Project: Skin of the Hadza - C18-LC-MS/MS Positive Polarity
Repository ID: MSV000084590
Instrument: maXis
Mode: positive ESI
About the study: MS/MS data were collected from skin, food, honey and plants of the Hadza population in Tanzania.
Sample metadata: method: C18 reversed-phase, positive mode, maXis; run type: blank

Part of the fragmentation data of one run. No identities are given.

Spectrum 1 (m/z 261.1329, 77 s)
239.9714	47
236.9687	44
234.0701	56
231.9578	5
229.9124	33
224.0476	47
224.0000	55
222.0018	46
221.0490	46
214.9783	41
212.1484	41
204.0266	44
203.0384	68
201.0190	29
197.0054	44
183.1112	30
182.9068	36
178.9303	5
177.9158	5
162.9989	42
162.0029	50
159.0105	57
156.9837	63
155.0096	14
143.9998	100
141.0511	34

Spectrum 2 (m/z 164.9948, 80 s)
159.9897	61
151.8891	21
148.9654	8
143.9798	75
142.0160	52
140.9812	41
139.9833	84
128.0904	30
125.9862	61
125.0662	74
119.9784	87
118.9657	49
114.9685	79
106.0273	100

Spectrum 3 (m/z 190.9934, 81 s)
190.9944	7
180.0250	18
179.0101	13
173.9496	11
169.9763	6
169.0910	5
168.9748	6
167.9785	100
166.9828	12
155.9790	9
154.9626	12
153.1316	13
150.0132	8
149.9661	24
148.9679	11
145.9645	15
144.9621	8
143.9901	11
141.9522	12
139.9858	10
138.9878	9
135.9597	11
131.9513	10
131.0848	8
129.0825	6
126.9589	8
125.9662	14
120.0308	17
119.0455	15
116.9652	9
105.9748	12
98.9534	12

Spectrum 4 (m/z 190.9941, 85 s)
190.9966	10
181.0002	5
173.1536	4
170.2073	5
170.1891	6
169.9700	8
168.9856	6
168.9361	8
168.0138	4
167.9772	100
167.0061	9
166.9801	13
166.7903	9
164.9492	7
162.9966	3
154.9677	6
153.9743	6
150.9645	5
150.0336	4
149.9675	22
143.9940	7
139.9845	20
139.0091	8
138.9856	10
137.9819	6
132.1022	7
130.9666	2
130.0887	11
125.9864	7
119.0518	12
109.9405	7
108.9455	8
101.9524	2
88.9511	4
84.9594	7
79.9484	9

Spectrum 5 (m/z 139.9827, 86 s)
139.9826	100
137.8906	1
130.9755	2
126.9633	5
125.9617	4
121.9711	15
117.9638	7
116.9642	20
115.9692	4
112.9627	6
109.0353	8
106.0314	9
98.9849	4
98.9533	4
97.9924	7
94.0224	6
84.9558	6
82.0264	16

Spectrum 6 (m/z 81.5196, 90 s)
79.0150	100

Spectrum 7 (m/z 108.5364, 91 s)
95.0121	64
91.0883	21
90.9479	37
87.0560	47
87.0030	100
86.0037	36

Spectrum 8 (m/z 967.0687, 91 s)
926.9943	8
926.6129	7
926.5464	6
923.1182	4
923.0170	24
922.2465	17
922.0135	100
908.9713	16
870.9372	13
854.7661	11
816.0433	14
812.6165	13
793.7075	11
790.9932	7
790.0988	6
790.0262	10
744.6231	24
741.8046	15
725.7504	17
708.8181	6
703.7193	13
677.9883	8
657.9752	4
617.7447	14
564.3386	8
470.6593	8
453.9469	15
339.9368	11
321.9244	35
316.8920	18
247.9300	21
236.9595	14

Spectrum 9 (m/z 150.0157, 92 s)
150.0148	82
140.0318	57
132.9605	34
132.0049	100
125.0309	45
102.9445	34

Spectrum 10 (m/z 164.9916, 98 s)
162.9894	43
155.9790	56
152.1147	38
149.9645	46
147.0354	44
146.9920	40
146.9341	39
146.0486	32
143.9943	44
143.9752	32
142.9719	41
141.9806	100
140.9779	27
132.0312	49
125.9886	40
124.0866	36
119.9763	41
98.9672	31
84.9578	34

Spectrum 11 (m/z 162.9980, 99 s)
162.9987	18
159.9821	4
158.0216	21
151.0693	26
146.9316	10
144.0657	12
143.9942	13
141.9781	17
140.9838	17
140.0069	8
139.9824	100
138.9877	9
125.9844	61
122.0189	13
120.0590	14
118.0545	15
116.0005	8
108.9502	13
98.9751	12
98.9513	14
84.9633	20

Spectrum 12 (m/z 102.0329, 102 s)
100.0355	9
99.8632	4
99.1294	4
97.0277	51
91.0294	9
88.9154	4
88.0232	100
87.9748	4
84.9577	10
79.0169	71
78.0152	8

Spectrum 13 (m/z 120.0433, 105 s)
113.9603	21
106.0343	100
97.0658	9
97.0300	82
96.9913	36
84.9779	11
84.9604	36
81.9411	3
79.0195	34

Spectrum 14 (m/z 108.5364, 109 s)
106.0355	35
99.0740	15
97.0246	70
96.0069	28
95.9524	26
92.8826	3
87.0027	100
77.9995	46

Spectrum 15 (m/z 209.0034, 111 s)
207.1680	57
194.8735	36
192.8858	33
185.9871	82
184.9937	59
184.9694	48
183.9891	100
182.0016	31
181.0694	4
175.1130	27
174.9868	59
168.0041	58
167.9474	22
161.0602	9
139.9865	32
104.9756	53
97.9924	58

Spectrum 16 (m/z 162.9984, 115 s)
163.0003	53
145.0338	28
144.9905	13
144.0440	22
143.9976	33
141.9826	32
139.9831	100
138.9898	23
121.9725	54
114.8489	13
104.1114	3
80.9450	32

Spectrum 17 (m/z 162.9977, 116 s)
162.9949	25
151.0447	23
149.9812	28
146.9362	30
143.9987	14
141.9732	18
141.1641	5
140.9865	23
140.0302	24
139.9825	100
139.8491	38
138.9868	56
123.0024	10

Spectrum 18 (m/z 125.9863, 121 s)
116.9916	48
116.1480	58
115.0471	39
115.0279	97
84.9630	60
82.0236	100
80.9951	64

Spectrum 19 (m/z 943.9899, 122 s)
943.9916	100
925.0429	16
923.2056	20
922.8311	7
904.2868	30
898.2048	21
844.4826	20
841.6713	18
840.8755	18
837.7306	5
828.2570	16
818.7291	24
810.7332	15
787.3210	18
777.7218	13
772.3142	17
765.9238	14
750.9543	3
749.6637	15
749.3643	11
748.4611	8
737.7897	13
677.1276	12
672.1753	20
633.2061	27
605.6757	18
590.1871	24
538.7328	16
483.6951	21
447.7679	18
446.7000	28
398.4364	3
229.9266	24

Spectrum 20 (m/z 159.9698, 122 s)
159.9664	75
148.0297	55
143.9937	54
141.9637	69
141.0907	43
137.9873	65
133.9889	39
133.0333	66
130.9455	45
101.9480	36
98.8719	29
97.9675	100

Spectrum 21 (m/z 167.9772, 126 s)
167.9772	100
162.0076	34
155.9847	14
154.9647	11
153.9837	18
150.9616	7
150.0031	2
149.9648	44
149.9422	12
148.9675	5
144.9604	44
143.9988	23
142.1082	3
141.9589	8
140.9880	15
139.9753	11
126.0150	11
125.9859	21
125.0816	3
121.9682	14
120.9777	18
116.9659	11
109.9359	4
98.9557	11
84.9578	7
80.0353	1

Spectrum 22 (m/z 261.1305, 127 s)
261.1298	100
240.8957	35
240.0108	45
238.9432	28
238.0252	34
237.0324	27
231.8937	4
222.0576	15
221.0514	35
219.2726	4
218.9430	52
217.9116	44
214.9254	24
203.0362	34
191.9203	27
188.1218	44
187.8846	42
162.0126	55
160.9893	45
158.0789	17
143.9963	73
141.0649	36
132.9646	29
132.1063	32
127.0729	33
117.9787	25

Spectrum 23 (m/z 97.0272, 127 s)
88.0213	100

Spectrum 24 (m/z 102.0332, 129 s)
100.0359	15
97.0949	4
97.0293	13
91.0263	15
90.9648	4
90.0248	7
89.0202	15
88.0213	100
79.0154	60

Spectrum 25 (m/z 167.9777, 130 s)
167.9779	100
162.0139	21
156.0657	18
153.9912	2
152.0188	6
150.9739	17
149.9742	18
145.9633	8
145.0002	9
144.9623	36
143.9964	36
140.9824	8
140.9517	10
139.9827	43
139.0861	10
137.9348	9
126.9544	13
125.9846	22
124.9661	11
116.9681	9
113.9368	14
105.9638	9
98.9523	14
96.0419	12
86.9558	15
85.9630	28
84.9594	22

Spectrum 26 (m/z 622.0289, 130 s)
622.0331	100
619.5042	14
601.2813	13
564.2008	12
559.8363	14
540.0115	23
506.0699	16
499.3610	15
496.8540	15
488.8782	18
478.9721	21
477.9789	16
475.9745	14
455.9932	13
439.7444	12
426.8409	16
406.7025	14
399.0883	10
395.9845	13
391.9750	15
391.0781	10
374.8238	13
358.9258	16
352.0175	19
350.8286	11
340.2260	13
332.9746	21
316.9517	14
310.9420	14
291.9409	12
269.9257	16
252.9353	10
248.9858	18
247.9390	10
207.9900	15
147.1195	11

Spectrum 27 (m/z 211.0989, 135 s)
189.1133	60
188.9876	53
187.9831	35
187.1281	61
186.9867	27
184.1241	60
181.9239	60
178.0032	33
175.0894	39
167.1163	35
159.9796	54
157.0484	63
153.1044	37
151.1011	12
150.9350	36
148.0229	44
146.9677	83
144.9788	48
142.9844	86
134.9184	64
133.9686	38
130.1531	13
130.0851	60
126.0019	38
125.9862	100
87.0393	58

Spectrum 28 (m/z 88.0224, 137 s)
87.5018	100
87.0004	96

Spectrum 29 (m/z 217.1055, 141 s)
217.1071	100
213.0292	34
199.0193	28
195.0039	41
194.9956	37
194.9870	38
193.9377	26
193.0485	29
177.9737	25
176.9646	42
176.9368	21
173.0065	35
171.9725	31
158.0804	31
146.9940	33
143.9915	9
125.9820	26
93.0703	39
80.9468	26

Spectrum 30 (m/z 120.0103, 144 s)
120.0116	84
110.9555	47
106.0306	100
97.9883	13
97.0279	43
96.9930	34
84.9593	38

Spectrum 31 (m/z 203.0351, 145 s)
198.1392	39
186.9453	13
181.0206	24
180.9778	26
180.0269	36
179.9896	36
178.9508	27
164.0916	4
162.9984	46
162.0066	62
161.9314	32
160.9890	38
160.9689	29
158.0986	4
157.0678	37
156.1124	34
144.9950	33
143.9956	100
130.0846	36
120.0107	4
98.9826	29

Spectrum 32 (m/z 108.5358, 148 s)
106.0292	31
98.9848	44
98.0140	32
96.9833	36
96.0087	100
90.9629	39
90.9477	39
88.0232	44

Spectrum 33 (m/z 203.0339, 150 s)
197.0105	65
186.0441	50
184.9583	66
184.1048	36
181.0584	26
181.0236	41
180.0272	43
178.9960	26
177.0519	5
163.9925	52
163.0041	56
162.0061	89
160.9716	78
160.9540	38
159.9667	45
154.1737	14
144.0988	56
143.9956	100
114.9533	56
101.9862	53
101.9460	45

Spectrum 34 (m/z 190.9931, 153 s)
190.9920	16
179.0602	15
177.0069	6
175.0970	5
172.0898	12
171.9881	9
171.1859	6
169.9733	7
168.9782	22
168.8295	6
167.9781	100
166.9944	34
166.9785	12
162.0025	9
154.9622	10
151.0324	10
149.9648	48
148.9743	12
139.9809	27
132.1017	10
130.1687	3
130.0854	13
126.9608	12
125.9882	10
121.9734	19
119.0479	9
118.9676	11
116.0024	12
108.9376	3
105.9701	11
105.9166	14
87.0410	15
79.9481	9

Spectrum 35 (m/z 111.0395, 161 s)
106.0274	31
99.0119	100
97.9334	35
97.0289	58
96.0108	41
90.0080	74
88.0644	5
88.0221	94
84.9632	61
79.0177	71
77.9977	19

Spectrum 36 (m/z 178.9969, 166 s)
172.9044	49
167.9728	9
163.0923	34
162.0631	43
162.0099	100
161.0119	22
156.0231	10
152.8458	41
150.9907	36
150.0186	46
136.9696	46
132.0056	50
116.8819	40
114.9703	62
93.9759	5
84.9538	63

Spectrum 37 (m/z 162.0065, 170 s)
162.0069	56
147.0447	46
144.9953	26
143.9951	43
142.8725	26
140.0561	5
140.0302	34
139.9825	100
139.0180	34
138.9828	29
137.9895	30
125.9771	36
121.9682	25
120.9799	34
117.9787	27
110.9766	26
101.9521	32
97.9687	26

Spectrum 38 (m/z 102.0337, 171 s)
100.0359	41
97.0280	69
96.0028	18
89.0033	14
88.1239	5
88.0226	94
84.9612	9
84.0164	18
79.0617	4
79.0176	100

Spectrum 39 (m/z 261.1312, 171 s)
261.1298	100
259.2730	1
256.7119	1
246.1295	10
238.0497	10
235.0866	9
226.9670	9
222.0013	11
221.0544	11
221.0189	19
213.9675	14
203.0349	33
197.9773	10
186.0143	11
182.0630	1
179.0017	21
172.1055	12
162.0039	18
145.0767	1
144.1610	5
143.9975	18
84.9612	7

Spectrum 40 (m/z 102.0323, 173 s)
99.0263	2
97.0303	22
92.1119	9
91.0255	30
88.0208	100
84.9594	19
79.0653	27
79.0178	22
